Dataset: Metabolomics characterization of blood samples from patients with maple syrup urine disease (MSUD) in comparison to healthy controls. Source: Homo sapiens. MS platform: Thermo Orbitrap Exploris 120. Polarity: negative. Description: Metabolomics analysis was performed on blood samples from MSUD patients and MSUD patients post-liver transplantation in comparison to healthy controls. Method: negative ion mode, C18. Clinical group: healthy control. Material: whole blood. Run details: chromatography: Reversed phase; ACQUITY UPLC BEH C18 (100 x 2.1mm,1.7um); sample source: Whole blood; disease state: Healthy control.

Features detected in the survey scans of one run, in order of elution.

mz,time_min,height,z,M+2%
911.5657,2.82,1.2e5,1,-
892.6074,2.82,1.1e5,-,-
780.5834,2.82,1.0e5,-,-
495.4057,2.82,6.8e4,-,-
171.1391,2.82,6.3e4,-,-
757.4853,2.82,6.1e4,-,-
874.5811,2.82,3.6e5,-,-
283.2774,2.82,3.5e5,-,-
748.5038,2.82,1.7e5,-,-
221.0819,2.82,9.5e4,-,-
540.5080,2.82,9.3e4,-,-
173.1183,2.82,6.9e4,-,-
495.3696,2.82,5.9e4,-,-
870.6789,2.82,5.6e4,-,-
846.5504,2.82,4.9e5,-,-
397.3688,2.82,8.6e4,-,-
479.3743,2.82,8.6e4,-,-
782.4978,2.82,8.1e4,-,-
893.5394,2.82,6.8e4,-,-
79.7256,2.82,5.4e4,-,-
818.5198,2.83,4.0e5,-,-
872.5657,2.83,2.1e5,1,-
335.2958,2.83,1.1e5,-,-
610.4089,2.83,7.1e4,-,-
96.2885,2.83,6.5e4,-,-
690.6042,2.83,6.4e4,-,-
326.3149,2.83,5.1e4,-,-
853.5795,2.83,2.3e5,1,-
383.3168,2.83,1.2e5,-,-
80.0016,2.83,8.0e4,-,-
132.9425,2.83,7.8e4,-,-
564.3675,2.83,6.6e4,-,-
705.6232,2.83,6.0e4,-,-
793.5578,2.83,5.2e4,-,-
859.5533,2.84,1.5e5,-,-
507.3813,2.84,9.1e4,-,-
916.5920,2.84,8.8e4,-,-
221.9580,2.84,5.9e4,-,-
238.9690,2.84,5.2e4,-,-
105.0172,2.84,4.7e5,-,-
